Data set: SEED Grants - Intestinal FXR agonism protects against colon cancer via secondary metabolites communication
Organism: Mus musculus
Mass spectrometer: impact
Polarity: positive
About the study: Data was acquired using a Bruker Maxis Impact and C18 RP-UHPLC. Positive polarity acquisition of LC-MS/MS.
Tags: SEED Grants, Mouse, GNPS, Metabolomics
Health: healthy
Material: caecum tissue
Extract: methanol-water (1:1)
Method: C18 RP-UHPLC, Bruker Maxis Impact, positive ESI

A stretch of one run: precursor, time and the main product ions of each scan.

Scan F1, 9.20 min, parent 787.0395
ProductMz | INTENSITY
117.092 | 812
175.135 | 1001
233.175 | 1822
389.251 | 1230
390.259 | 732
447.293 | 971
505.326 | 936
563.380 | 1952
612.429 | 777
679.459 | 961
737.478 | 876
737.512 | 901
738.490 | 856
787.037 | 9999

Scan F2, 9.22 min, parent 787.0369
ProductMz | INTENSITY
117.093 | 1775
157.124 | 1749
203.103 | 1112
215.152 | 1042
233.170 | 2261
284.821 | 1518
389.254 | 3197
447.293 | 1245
456.809 | 1148
505.320 | 1740
563.374 | 1334
642.423 | 1042
785.520 | 1042
787.043 | 9999

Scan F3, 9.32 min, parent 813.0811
ProductMz | INTENSITY
115.077 | 4978
117.089 | 4919
175.136 | 5488
233.175 | 4643
389.253 | 7265
447.292 | 5981
505.337 | 5063
563.378 | 7031
737.513 | 5400
738.504 | 5180
795.538 | 4978
811.059 | 4702
811.318 | 9999
811.554 | 6591

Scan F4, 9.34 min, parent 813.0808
ProductMz | INTENSITY
117.090 | 3847
175.132 | 9115
331.206 | 3447
389.250 | 4362
435.287 | 4516
447.293 | 6069
505.334 | 5522
563.378 | 4023
612.417 | 4392
679.459 | 3601
737.500 | 4260
795.544 | 5707
811.057 | 4990
811.313 | 9999

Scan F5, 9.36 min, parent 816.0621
ProductMz | INTENSITY
117.092 | 1488
175.134 | 767
233.174 | 798
313.203 | 782
389.251 | 1476
447.295 | 2507
503.335 | 694
505.328 | 1492
506.332 | 840
563.370 | 790
564.380 | 1235
621.419 | 1710
679.460 | 1565
816.062 | 9999

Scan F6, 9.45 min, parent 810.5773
ProductMz | INTENSITY
117.092 | 6537
157.125 | 5639
175.133 | 9999
233.177 | 7353
447.289 | 6933
467.314 | 5102
496.340 | 5268
505.335 | 7304
563.380 | 6303
612.407 | 4711
670.456 | 6962
679.463 | 6269
737.498 | 5703
795.549 | 4689

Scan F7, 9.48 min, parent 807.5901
ProductMz | INTENSITY
117.091 | 8119
175.134 | 9999
233.176 | 8217
291.221 | 4284
409.265 | 4404
447.298 | 4272
496.334 | 5795
505.337 | 6635
621.424 | 4128
641.436 | 4511
670.455 | 4360
679.462 | 4912
737.503 | 5639
795.543 | 5248

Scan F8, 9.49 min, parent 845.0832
ProductMz | INTENSITY
117.092 | 1490
175.131 | 1373
432.277 | 618
447.298 | 1187
448.291 | 701
505.336 | 631
563.382 | 1484
621.415 | 1357
679.465 | 1651
680.466 | 1055
737.503 | 1011
738.504 | 858
795.542 | 1398
845.082 | 9999

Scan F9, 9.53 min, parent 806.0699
ProductMz | INTENSITY
117.091 | 6118
175.134 | 9154
233.176 | 9999
291.215 | 4912
389.250 | 4721
438.287 | 3820
447.290 | 4326
496.331 | 4475
505.335 | 6410
563.376 | 8534
621.414 | 6098
670.450 | 4426
679.462 | 4768
795.547 | 4858

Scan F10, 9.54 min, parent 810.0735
ProductMz | INTENSITY
117.092 | 8520
175.133 | 9999
291.218 | 6806
389.254 | 6127
447.292 | 9511
473.983 | 7660
496.832 | 6367
505.333 | 8603
583.392 | 7035
612.418 | 6987
641.428 | 6845
679.459 | 5771
737.503 | 6581
795.535 | 5795

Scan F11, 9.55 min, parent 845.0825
ProductMz | INTENSITY
99.079 | 1211
175.131 | 2046
233.176 | 2512
244.163 | 1277
313.200 | 1671
389.246 | 1465
467.812 | 1205
505.342 | 1319
540.350 | 1156
598.898 | 1289
621.422 | 2046
680.484 | 1277
737.510 | 1387
845.082 | 9999

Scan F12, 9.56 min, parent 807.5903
ProductMz | INTENSITY
117.092 | 7489
175.135 | 7948
233.175 | 7929
438.287 | 6533
447.293 | 9999
496.326 | 5912
505.335 | 7289
525.352 | 6201
563.374 | 5600
583.392 | 5810
621.419 | 6108
670.454 | 5986
679.460 | 6454
795.552 | 5795

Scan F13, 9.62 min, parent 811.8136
ProductMz | INTENSITY
117.090 | 4271
175.133 | 9719
233.180 | 4464
467.312 | 4551
496.326 | 6211
525.356 | 4352
563.378 | 4429
583.895 | 4352
612.414 | 5465
679.457 | 4894
699.977 | 4744
737.503 | 6074
795.552 | 6232
811.804 | 9999

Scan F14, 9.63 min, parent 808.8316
ProductMz | INTENSITY
117.090 | 8813
175.135 | 9999
233.174 | 7504
447.292 | 6996
467.309 | 7074
496.329 | 5527
505.335 | 5844
525.351 | 6713
612.414 | 5317
612.915 | 5209
621.417 | 7392
679.458 | 7133
737.502 | 7294
795.547 | 6484

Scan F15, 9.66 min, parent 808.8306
ProductMz | INTENSITY
117.091 | 8988
175.135 | 9999
233.175 | 8817
438.290 | 5336
447.296 | 6806
496.331 | 5229
505.334 | 8393
525.345 | 6191
563.379 | 6581
583.395 | 4697
621.415 | 6650
679.456 | 5522
737.502 | 6391
795.545 | 6220

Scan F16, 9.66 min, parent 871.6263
ProductMz | INTENSITY
117.090 | 5703
175.135 | 5175
233.174 | 2893
389.251 | 6625
447.296 | 8905
448.302 | 2732
505.335 | 6923
563.381 | 9999
621.414 | 6762
679.457 | 5615
680.456 | 3752
737.501 | 6889
795.547 | 8691
853.588 | 6118

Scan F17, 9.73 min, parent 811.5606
ProductMz | INTENSITY
175.133 | 3917
233.174 | 4880
409.271 | 3509
438.288 | 3997
447.293 | 4817
467.309 | 4357
496.329 | 3196
505.336 | 3260
525.353 | 3374
583.391 | 3412
612.410 | 3568
621.415 | 3695
737.503 | 3313
811.562 | 9999

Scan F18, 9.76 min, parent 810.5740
ProductMz | INTENSITY
117.093 | 8845
175.133 | 9999
186.123 | 6021
233.175 | 5795
438.291 | 7254
447.291 | 5913
496.332 | 5358
505.335 | 7706
563.379 | 6895
583.392 | 8427
621.419 | 6718
679.460 | 6566
737.503 | 7033
795.545 | 7244

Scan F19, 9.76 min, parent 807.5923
ProductMz | INTENSITY
117.092 | 9428
175.134 | 9999
233.175 | 9838
389.252 | 5004
447.294 | 8500
467.308 | 7948
505.335 | 7245
525.346 | 5346
554.371 | 6201
563.376 | 7446
583.391 | 5878
679.465 | 8193
737.505 | 5693
795.542 | 4985

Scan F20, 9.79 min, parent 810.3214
ProductMz | INTENSITY
117.093 | 7680
175.132 | 9101
233.175 | 9999
380.245 | 6342
447.292 | 8583
467.309 | 7939
554.372 | 6474
563.375 | 7309
612.420 | 6303
621.416 | 6459
641.432 | 7485
679.456 | 7626
737.500 | 8378
795.543 | 8363

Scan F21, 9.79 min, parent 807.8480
ProductMz | INTENSITY
175.133 | 8183
233.174 | 7538
389.253 | 6508
438.287 | 6220
447.295 | 9643
467.306 | 6210
496.332 | 7992
505.337 | 9999
525.354 | 7319
554.372 | 7333
563.377 | 7963
612.412 | 7748
670.959 | 6318
795.539 | 9506

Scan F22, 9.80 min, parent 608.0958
ProductMz | INTENSITY
162.907 | 3567
313.199 | 3745
329.195 | 3127
380.243 | 4780
389.248 | 7153
390.261 | 3266
447.296 | 9999
448.304 | 7631
467.306 | 3706
503.316 | 3008
505.342 | 5854
554.878 | 5380
561.362 | 3108
563.371 | 5117

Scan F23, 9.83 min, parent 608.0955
ProductMz | INTENSITY
124.090 | 2173
264.268 | 2505
313.200 | 2702
331.206 | 2571
380.751 | 3266
389.252 | 9999
438.289 | 2221
447.297 | 4245
448.307 | 2189
467.314 | 3152
467.811 | 2455
516.843 | 2470
563.380 | 8608
564.391 | 2768

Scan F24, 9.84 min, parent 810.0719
ProductMz | INTENSITY
117.092 | 8085
175.133 | 8910
233.176 | 9999
447.295 | 6376
467.309 | 7714
496.331 | 5820
525.352 | 6611
554.370 | 6113
612.415 | 5659
621.418 | 5742
670.459 | 5712
679.466 | 6635
737.499 | 6835
795.544 | 7060

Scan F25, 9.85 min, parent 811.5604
ProductMz | INTENSITY
175.135 | 4275
233.175 | 4067
409.268 | 3649
447.292 | 4152
467.308 | 4371
525.350 | 4549
554.377 | 3549
583.396 | 5216
612.415 | 3644
641.433 | 4087
670.461 | 4456
699.480 | 3561
795.545 | 3476
811.559 | 9999

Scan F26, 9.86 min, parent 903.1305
ProductMz | INTENSITY
115.077 | 1081
117.093 | 2254
175.134 | 1833
233.174 | 1401
389.255 | 1207
447.293 | 1135
448.299 | 960
505.335 | 926
563.371 | 1339
621.423 | 1188
679.457 | 960
795.552 | 1396
853.586 | 1101
903.122 | 9999

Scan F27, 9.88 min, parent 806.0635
ProductMz | INTENSITY
117.092 | 8217
175.133 | 8285
233.174 | 9999
389.251 | 4650
447.293 | 5766
496.332 | 5019
505.334 | 8100
563.379 | 7284
583.389 | 5229
621.419 | 6542
679.462 | 7231
699.478 | 4406
737.501 | 5610
795.547 | 5703

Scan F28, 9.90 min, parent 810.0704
ProductMz | INTENSITY
175.132 | 8998
233.175 | 8617
389.250 | 6811
447.292 | 9901
496.332 | 7211
505.336 | 6855
525.352 | 7079
583.395 | 7582
612.411 | 8910
621.416 | 7504
641.432 | 7646
679.462 | 7582
737.504 | 7607
795.546 | 9999

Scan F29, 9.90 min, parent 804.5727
ProductMz | INTENSITY
115.077 | 4067
117.091 | 7143
175.134 | 9999
186.124 | 2846
233.174 | 8124
291.219 | 2680
447.294 | 5219
505.336 | 4611
525.352 | 3059
554.372 | 3210
563.376 | 4497
621.421 | 4216
679.462 | 4675
737.502 | 4143

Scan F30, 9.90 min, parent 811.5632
ProductMz | INTENSITY
233.176 | 2898
447.293 | 3327
467.310 | 4087
496.329 | 3225
505.337 | 4270
525.354 | 3759
554.374 | 3659
563.377 | 3310
583.389 | 3029
612.414 | 3906
641.436 | 2976
670.455 | 2885
795.544 | 2771
811.558 | 9999

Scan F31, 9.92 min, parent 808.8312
ProductMz | INTENSITY
117.092 | 9154
175.133 | 6830
233.175 | 9999
409.267 | 6435
447.294 | 9550
467.309 | 7782
505.335 | 7690
525.352 | 8070
554.375 | 6801
583.395 | 6269
641.435 | 6493
679.461 | 7768
737.504 | 7026
795.546 | 9677

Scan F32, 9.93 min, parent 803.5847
ProductMz | INTENSITY
117.092 | 9999
175.134 | 8666
186.123 | 2927
233.176 | 8393
291.216 | 2634
447.291 | 2863
496.335 | 3806
505.333 | 3928
554.372 | 2751
563.385 | 4404
621.419 | 3911
679.463 | 5781
737.498 | 3181
795.544 | 3247

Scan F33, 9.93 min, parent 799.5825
ProductMz | INTENSITY
115.077 | 3493
117.090 | 5297
157.119 | 3598
175.134 | 9999
233.174 | 9149
291.217 | 4318
389.255 | 1966
447.291 | 2450
505.349 | 2114
563.376 | 4106
621.418 | 3313
679.463 | 2522
737.508 | 2153
795.555 | 1915

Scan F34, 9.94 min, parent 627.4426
ProductMz | INTENSITY
313.200 | 3122
331.206 | 2829
380.244 | 4660
389.256 | 4445
408.265 | 3047
409.269 | 3462
447.295 | 9813
467.309 | 3462
503.321 | 2968
505.336 | 9706
563.377 | 6874
564.379 | 2939
621.418 | 5952
624.034 | 9999

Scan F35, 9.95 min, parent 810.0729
ProductMz | INTENSITY
117.091 | 8705
175.133 | 9999
186.125 | 6825
233.174 | 7753
447.292 | 7612
496.328 | 6567
505.337 | 6821
525.352 | 7787
554.372 | 6782
563.377 | 6484
583.395 | 7109
612.415 | 6796
737.503 | 6913
795.547 | 6855

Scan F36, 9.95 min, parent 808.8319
ProductMz | INTENSITY
117.091 | 9999
175.134 | 8095
233.174 | 7167
409.266 | 7680
447.294 | 8280
505.335 | 7304
525.352 | 7289
554.370 | 7602
563.380 | 6845
612.416 | 8251
621.420 | 6816
641.438 | 7206
737.506 | 6650
795.544 | 8456

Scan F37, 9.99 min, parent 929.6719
ProductMz | INTENSITY
157.120 | 5063
175.132 | 9447
291.220 | 7968
331.209 | 5561
505.339 | 4787
564.385 | 5991
621.416 | 9999
679.459 | 6518
737.509 | 8974
848.082 | 4536
853.591 | 8847
854.586 | 5039
888.384 | 4836
912.627 | 5161

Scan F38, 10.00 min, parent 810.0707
ProductMz | INTENSITY
175.133 | 8612
186.125 | 8295
233.175 | 9999
389.251 | 7734
409.265 | 7870
438.286 | 7597
447.293 | 7587
496.329 | 9965
525.351 | 8193
554.372 | 8725
583.391 | 8451
621.420 | 8764
679.458 | 8637
795.540 | 9213

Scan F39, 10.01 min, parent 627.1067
ProductMz | INTENSITY
184.895 | 4326
371.245 | 2795
389.253 | 3838
447.291 | 6879
496.337 | 4611
496.833 | 3408
505.331 | 3857
554.400 | 3244
563.380 | 7572
621.407 | 5551
622.420 | 3347
623.030 | 3838
624.031 | 9999
625.038 | 6039

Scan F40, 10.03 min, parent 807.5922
ProductMz | INTENSITY
117.093 | 7460
175.134 | 9999
233.176 | 7455
438.287 | 6767
447.294 | 7812
467.309 | 7587
496.332 | 6899
505.336 | 7665
525.351 | 7904
554.373 | 7172
583.392 | 6742
612.414 | 6806
737.506 | 6645
795.547 | 6303

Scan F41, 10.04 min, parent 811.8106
ProductMz | INTENSITY
175.134 | 4475
409.267 | 5352
438.288 | 6045
467.308 | 4326
505.335 | 4732
525.353 | 4901
554.873 | 4597
583.394 | 6367
612.416 | 6557
641.441 | 5003
679.463 | 4434
737.503 | 4884
795.545 | 5270
811.807 | 9999

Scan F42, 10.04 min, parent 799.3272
ProductMz | INTENSITY
115.077 | 3747
117.092 | 6879
157.121 | 1999
175.134 | 8266
233.176 | 9999
291.215 | 4099
331.211 | 2685
389.252 | 2109
429.278 | 2230
505.329 | 2817
545.365 | 2018
679.456 | 2005
737.502 | 3227
795.534 | 3396

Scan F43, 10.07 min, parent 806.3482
ProductMz | INTENSITY
115.077 | 4531
117.091 | 8090
175.133 | 9979
233.175 | 9999
389.252 | 4548
447.295 | 8578
505.335 | 7197
525.350 | 5126
563.378 | 6249
621.421 | 6152
641.434 | 4565
679.459 | 5522
737.500 | 5742
795.543 | 7807

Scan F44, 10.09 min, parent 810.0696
ProductMz | INTENSITY
175.134 | 8319
186.124 | 7973
233.176 | 8681
409.267 | 8388
438.289 | 9999
467.308 | 8505
496.330 | 9545
525.352 | 8549
554.373 | 8568
563.376 | 7958
583.395 | 8398
612.417 | 8417
737.500 | 8158
795.544 | 8944

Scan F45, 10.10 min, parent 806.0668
ProductMz | INTENSITY
117.092 | 6259
175.134 | 7675
186.124 | 3784
233.176 | 9999
389.251 | 4421
438.290 | 3520
447.294 | 6362
505.335 | 5903
563.378 | 5693
583.394 | 5546
621.420 | 4846
679.466 | 4065
737.501 | 5288
795.546 | 5468

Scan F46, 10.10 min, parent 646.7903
ProductMz | INTENSITY
117.088 | 3020
284.815 | 5478
342.719 | 3130
371.244 | 3674
389.248 | 9408
390.248 | 2844
438.286 | 4423
447.293 | 7812
448.298 | 5224
467.305 | 7094
505.335 | 8578
554.375 | 2876
563.376 | 9999
621.430 | 6772

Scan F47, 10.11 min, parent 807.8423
ProductMz | INTENSITY
117.091 | 8285
175.134 | 7846
233.175 | 9999
438.290 | 8139
447.294 | 7782
496.331 | 7880
505.335 | 7450
525.349 | 6581
554.371 | 7084
583.394 | 6308
612.414 | 6733
679.465 | 6572
737.504 | 6244
795.547 | 7031

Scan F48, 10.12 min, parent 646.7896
ProductMz | INTENSITY
313.192 | 3379
331.205 | 2839
389.248 | 7011
438.286 | 5585
447.296 | 8759
467.314 | 3471
467.810 | 3081
496.332 | 5922
503.315 | 4858
505.336 | 5048
563.378 | 9999
564.380 | 3176
621.415 | 9960
622.425 | 5678

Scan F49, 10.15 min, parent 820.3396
ProductMz | INTENSITY
115.077 | 4006
117.092 | 4536
175.134 | 9999
186.123 | 2614
233.176 | 4199
291.217 | 3149
447.295 | 2285
505.335 | 3335
525.361 | 3430
563.376 | 2340
621.419 | 2927
679.459 | 2627
737.511 | 3305
795.548 | 3125

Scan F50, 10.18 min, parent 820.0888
ProductMz | INTENSITY
117.093 | 6772
157.122 | 2890
175.134 | 9999
233.175 | 6991
255.154 | 2462
291.219 | 2534
467.312 | 2474
505.329 | 2632
525.349 | 2372
554.371 | 4316
563.373 | 3703
634.923 | 2624
737.506 | 2636
795.552 | 2993

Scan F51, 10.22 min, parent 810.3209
ProductMz | INTENSITY
117.092 | 7738
175.133 | 8114
438.286 | 7997
447.294 | 8280
467.310 | 7738
496.330 | 9999
525.351 | 7753
554.374 | 6928
583.392 | 8276
612.415 | 8046
641.435 | 7817
670.456 | 7367
737.504 | 6835
795.544 | 7987

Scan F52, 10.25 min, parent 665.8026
ProductMz | INTENSITY
190.904 | 3371
284.813 | 6210
389.252 | 5947
409.258 | 4565
438.285 | 4091
445.289 | 3693
447.298 | 9999
467.310 | 4904
505.332 | 6513
563.377 | 4868
564.379 | 5532
612.405 | 3257
621.414 | 8012
622.025 | 6874

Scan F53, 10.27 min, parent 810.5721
ProductMz | INTENSITY
117.092 | 7089
175.134 | 7690
233.175 | 7533
438.287 | 7978
447.294 | 8866
467.309 | 7958
496.331 | 9711
525.351 | 9667
554.372 | 8031
583.392 | 9999
612.413 | 7143
641.432 | 8012
670.453 | 7773
795.546 | 7675

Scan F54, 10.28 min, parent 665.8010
ProductMz | INTENSITY
117.090 | 3208
389.251 | 7031
390.259 | 2832
409.268 | 2507
438.285 | 6376
438.785 | 3044
447.294 | 9999
448.295 | 3872
467.309 | 4863
505.334 | 7480
563.377 | 7441
564.380 | 2868
583.401 | 2519
621.424 | 8022

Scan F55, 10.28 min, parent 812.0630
ProductMz | INTENSITY
409.268 | 7003
438.288 | 9419
447.292 | 7218
467.310 | 9634
496.331 | 9999
505.337 | 7214
525.352 | 8876
525.854 | 6849
554.374 | 8473
583.395 | 7668
612.415 | 8553
641.435 | 9596
737.504 | 6909
812.059 | 9316

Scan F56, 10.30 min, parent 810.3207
ProductMz | INTENSITY
117.092 | 7524
175.134 | 7529
233.174 | 8241
409.267 | 7797
447.294 | 7587
467.308 | 7485
496.327 | 9189
525.352 | 8300
554.369 | 9999
612.414 | 7821
641.436 | 7114
670.956 | 7958
737.503 | 6952
795.547 | 6928

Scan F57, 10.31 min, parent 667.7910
ProductMz | INTENSITY
313.199 | 668
380.245 | 1550
389.252 | 2037
437.280 | 734
438.283 | 1472
438.783 | 785
447.296 | 1478
467.814 | 785
496.328 | 574
505.326 | 822
563.386 | 835
621.421 | 1180
622.022 | 668
667.785 | 9999

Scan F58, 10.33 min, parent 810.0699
ProductMz | INTENSITY
117.092 | 7363
175.134 | 8876
186.124 | 7514
233.175 | 8529
438.290 | 7885
447.294 | 9369
467.310 | 8246
496.330 | 9662
505.335 | 7621
525.350 | 9999
554.372 | 8315
621.420 | 7934
641.437 | 7768
795.544 | 8617

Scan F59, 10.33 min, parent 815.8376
ProductMz | INTENSITY
117.092 | 4296
157.124 | 2329
175.135 | 2822
233.174 | 4265
371.239 | 2398
389.247 | 2734
447.294 | 4355
505.336 | 3247
621.419 | 3037
679.453 | 3239
811.809 | 4538
812.063 | 9999
812.310 | 4487
812.805 | 2905

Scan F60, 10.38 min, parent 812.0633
ProductMz | INTENSITY
186.124 | 6820
409.267 | 7191
438.288 | 7445
447.294 | 6834
467.310 | 9999
496.331 | 9435
525.348 | 9773
554.372 | 9519
583.392 | 7558
612.414 | 6956
641.438 | 6495
670.959 | 6580
737.504 | 6655
812.062 | 8630

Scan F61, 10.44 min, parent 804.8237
ProductMz | INTENSITY
117.092 | 9940
175.133 | 9999
186.123 | 3283
233.175 | 7831
291.220 | 3447
389.250 | 3230
447.294 | 4831
505.336 | 7070
525.352 | 3591
563.379 | 5058
621.422 | 4428
679.459 | 3503
737.503 | 4060
795.548 | 4348

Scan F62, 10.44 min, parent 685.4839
ProductMz | INTENSITY
190.901 | 2575
313.196 | 4768
350.220 | 3091
389.254 | 3896
390.252 | 2575
409.260 | 5864
438.289 | 5126
447.291 | 9999
505.337 | 7148
525.358 | 4372
563.375 | 8070
564.383 | 2959
621.418 | 5165
679.468 | 6088

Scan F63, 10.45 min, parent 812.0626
ProductMz | INTENSITY
409.267 | 8335
438.288 | 8142
447.293 | 6886
467.310 | 8275
496.329 | 9999
525.349 | 7476
554.372 | 7861
583.393 | 8159
612.413 | 9966
612.918 | 7696
641.434 | 7008
641.938 | 7768
699.478 | 7801
812.065 | 7531

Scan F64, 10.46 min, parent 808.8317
ProductMz | INTENSITY
117.092 | 7685
186.125 | 9999
233.176 | 8290
438.288 | 9638
447.294 | 8817
467.309 | 8695
496.329 | 7406
505.335 | 8163
525.350 | 7197
554.371 | 8427
583.393 | 8774
612.413 | 8964
679.461 | 8505
737.502 | 7465

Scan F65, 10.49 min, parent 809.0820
ProductMz | INTENSITY
175.133 | 7504
233.175 | 8568
409.267 | 9032
438.289 | 9189
447.294 | 7543
467.310 | 9081
505.334 | 7475
525.350 | 9999
554.371 | 7865
583.393 | 8539
612.414 | 6952
641.434 | 8271
737.507 | 7533
795.543 | 7831

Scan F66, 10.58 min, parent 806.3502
ProductMz | INTENSITY
117.092 | 6879
175.133 | 9999
233.175 | 9804
447.294 | 7597
467.308 | 6220
496.332 | 5600
505.334 | 8739
554.372 | 5805
563.379 | 5961
583.392 | 5585
621.420 | 5893
679.463 | 6181
737.504 | 7182
795.544 | 5878

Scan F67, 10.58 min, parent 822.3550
ProductMz | INTENSITY
117.092 | 9125
157.122 | 5224
175.134 | 9999
233.175 | 4716
389.253 | 6083
447.291 | 5903
467.309 | 7094
505.334 | 7699
554.376 | 4323
563.377 | 5864
621.414 | 5732
641.432 | 5034
737.502 | 4338
795.550 | 5331

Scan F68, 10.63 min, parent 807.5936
ProductMz | INTENSITY
117.092 | 9999
175.133 | 8730
186.125 | 6733
233.176 | 7973
447.296 | 6723
467.309 | 8022
496.330 | 7299
505.334 | 8402
525.352 | 9096
554.373 | 7958
563.381 | 6723
621.419 | 6484
737.503 | 7856
795.548 | 7309

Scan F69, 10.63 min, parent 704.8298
ProductMz | INTENSITY
389.251 | 9999
390.258 | 2885
409.271 | 3916
429.276 | 4616
447.295 | 6367
467.313 | 4182
467.812 | 3369
496.323 | 4602
505.343 | 5180
563.378 | 7690
564.381 | 3073
621.408 | 6552
679.457 | 8144
680.468 | 4477

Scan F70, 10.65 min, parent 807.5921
ProductMz | INTENSITY
117.091 | 9999
175.133 | 9237
233.175 | 9799
409.269 | 6132
447.293 | 7548
467.309 | 7856
496.331 | 6742
505.336 | 6840
525.352 | 7094
563.379 | 7079
621.421 | 6791
679.462 | 6498
737.502 | 7250
795.548 | 7563

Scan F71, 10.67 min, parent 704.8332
ProductMz | INTENSITY
115.079 | 4648
117.093 | 3833
157.126 | 5512
233.174 | 4355
331.207 | 4763
389.249 | 9198
409.266 | 6410
438.297 | 6020
447.290 | 9999
496.321 | 4616
505.336 | 5888
563.374 | 9315
621.424 | 6166
679.455 | 4633

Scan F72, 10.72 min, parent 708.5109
ProductMz | INTENSITY
439.200 | 2196
495.267 | 6122
496.268 | 2744
551.329 | 9999
552.338 | 4414
553.333 | 1093
607.390 | 8315
608.393 | 3608
663.452 | 6191
664.460 | 3054
665.462 | 495
706.158 | 1129
706.478 | 1583
706.820 | 906

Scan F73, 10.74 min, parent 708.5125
ProductMz | INTENSITY
439.204 | 1942
495.268 | 9999
496.271 | 2353
497.278 | 621
551.328 | 8988
552.330 | 2851
607.392 | 7397
608.394 | 2450
609.398 | 720
663.453 | 5766
664.459 | 2203
706.148 | 912
706.483 | 1189
706.821 | 1504

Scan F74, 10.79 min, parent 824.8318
ProductMz | INTENSITY
117.092 | 9506
175.134 | 9018
233.175 | 9560
389.252 | 6904
438.289 | 7089
447.292 | 7162
496.330 | 6362
505.337 | 9999
554.371 | 6044
563.377 | 7216
621.419 | 7821
670.956 | 6259
679.467 | 9457
737.502 | 6030

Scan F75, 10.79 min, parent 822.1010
ProductMz | INTENSITY
117.091 | 6489
157.123 | 2739
175.134 | 7987
186.129 | 2705
233.176 | 9999
409.269 | 2629
505.331 | 2934
554.367 | 3828
621.419 | 3608
670.460 | 3501
679.462 | 3144
699.472 | 3632
737.502 | 4360
795.543 | 2602

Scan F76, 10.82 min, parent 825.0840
ProductMz | INTENSITY
117.091 | 5541
175.134 | 7240
233.176 | 6313
380.245 | 4350
447.294 | 5258
496.331 | 4858
505.338 | 9999
525.355 | 6811
554.369 | 4536
563.377 | 6284
621.422 | 4487
679.464 | 6020
699.979 | 4650
795.545 | 5170

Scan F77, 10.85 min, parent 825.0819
ProductMz | INTENSITY
117.091 | 9149
157.122 | 6596
175.133 | 7792
233.176 | 9208
447.291 | 6284
496.330 | 6552
554.371 | 8119
563.382 | 9999
583.394 | 8700
612.417 | 6386
679.464 | 7519
699.978 | 6293
737.510 | 6279
795.547 | 9931

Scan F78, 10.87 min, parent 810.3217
ProductMz | INTENSITY
117.092 | 6796
175.134 | 9999
186.124 | 5942
233.175 | 7455
409.269 | 6840
447.292 | 6352
496.333 | 6347
505.335 | 6142
525.353 | 6474
554.375 | 7651
583.393 | 7162
679.462 | 6308
737.505 | 7182
795.547 | 6430

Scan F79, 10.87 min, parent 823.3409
ProductMz | INTENSITY
117.092 | 9521
175.133 | 9999
233.175 | 6635
389.254 | 6464
447.296 | 8398
496.329 | 5307
505.335 | 7299
525.349 | 7114
554.374 | 5576
563.376 | 5703
621.422 | 6484
699.475 | 6064
737.501 | 7529
795.546 | 6244

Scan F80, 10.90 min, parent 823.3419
ProductMz | INTENSITY
117.090 | 8446
157.121 | 4570
175.133 | 7807
233.176 | 9999
389.254 | 4072
447.297 | 4370
467.308 | 4262
493.329 | 4873
496.331 | 5566
563.376 | 4733
583.895 | 4711
679.459 | 4660
737.507 | 6991
795.546 | 6459

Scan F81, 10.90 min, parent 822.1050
ProductMz | INTENSITY
117.091 | 6406
175.133 | 9999
186.125 | 8051
233.175 | 8280
291.221 | 5786
447.293 | 6386
525.352 | 5429
563.379 | 4995
583.392 | 5375
612.415 | 5288
621.419 | 7514
641.432 | 8100
679.463 | 5971
795.548 | 6938

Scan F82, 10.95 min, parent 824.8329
ProductMz | INTENSITY
117.091 | 9999
175.131 | 5683
233.177 | 6518
389.252 | 6235
496.332 | 5532
505.339 | 6039
525.349 | 6347
563.380 | 7328
583.396 | 7416
612.417 | 6616
621.421 | 5234
679.463 | 6786
737.500 | 5336
795.546 | 5522

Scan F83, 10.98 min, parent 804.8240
ProductMz | INTENSITY
117.093 | 9433
157.123 | 5102
175.132 | 9999
233.174 | 7031
291.216 | 4938
389.251 | 4470
447.294 | 5888
505.335 | 5961
554.871 | 4191
563.382 | 5556
621.419 | 6352
679.467 | 7900
737.502 | 7538
795.546 | 5410

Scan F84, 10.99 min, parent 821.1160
ProductMz | INTENSITY
115.075 | 4604
117.092 | 8979
157.122 | 3652
175.133 | 9999
233.176 | 6235
291.218 | 4272
447.293 | 5170
505.339 | 3999
563.383 | 4209
583.392 | 4611
621.419 | 4816
641.436 | 4494
737.504 | 4646
795.549 | 5385

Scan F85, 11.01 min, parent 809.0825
ProductMz | INTENSITY
117.092 | 7768
175.134 | 9179
233.175 | 9999
447.293 | 7319
467.306 | 9042
505.336 | 8651
525.351 | 8461
554.372 | 6830
563.378 | 7592
612.415 | 6699
670.455 | 6987
679.460 | 7543
737.503 | 8632
795.546 | 8007

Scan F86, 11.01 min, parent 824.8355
ProductMz | INTENSITY
117.091 | 5273
175.132 | 9999
233.175 | 8476
447.291 | 6533
467.309 | 5117
505.336 | 5268
525.354 | 4663
525.853 | 4458
563.380 | 6908
583.401 | 5742
621.421 | 4792
679.461 | 6874
737.498 | 5869
795.550 | 4321

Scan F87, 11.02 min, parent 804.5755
ProductMz | INTENSITY
117.092 | 3796
175.133 | 9999
233.175 | 8110
291.220 | 3401
371.242 | 2871
389.249 | 2719
447.290 | 5312
505.336 | 4248
563.380 | 4838
621.427 | 3986
679.461 | 4843
728.486 | 2488
737.501 | 6435
795.544 | 3718

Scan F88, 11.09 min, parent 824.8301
ProductMz | INTENSITY
117.091 | 6747
175.133 | 9999
233.175 | 7475
389.252 | 5908
447.292 | 7919
505.335 | 7421
525.350 | 5097
554.375 | 6098
563.379 | 6235
612.416 | 5068
670.458 | 5039
679.458 | 7240
737.502 | 5746
795.543 | 6674

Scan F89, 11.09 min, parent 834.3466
ProductMz | INTENSITY
115.075 | 2732
117.091 | 9999
175.134 | 7572
215.143 | 3005
233.177 | 5034
447.300 | 3501
505.332 | 3325
518.343 | 3403
525.359 | 2602
583.395 | 2759
612.415 | 3337
670.454 | 2583
679.469 | 3083
795.554 | 3039

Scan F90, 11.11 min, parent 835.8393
ProductMz | INTENSITY
99.083 | 3457
115.076 | 3271
117.092 | 9999
175.132 | 7524
233.174 | 6069
389.254 | 2517
438.287 | 2707
545.365 | 2693
547.364 | 2353
549.381 | 2529
583.392 | 2333
621.416 | 4729
641.429 | 2502
670.455 | 4636

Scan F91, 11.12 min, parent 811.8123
ProductMz | INTENSITY
117.093 | 5777
175.132 | 6874
233.174 | 6467
389.251 | 6009
447.297 | 8150
505.335 | 6920
583.390 | 7281
612.417 | 9259
621.421 | 7181
641.432 | 7618
679.462 | 6604
737.506 | 7102
795.544 | 7850
811.810 | 9999
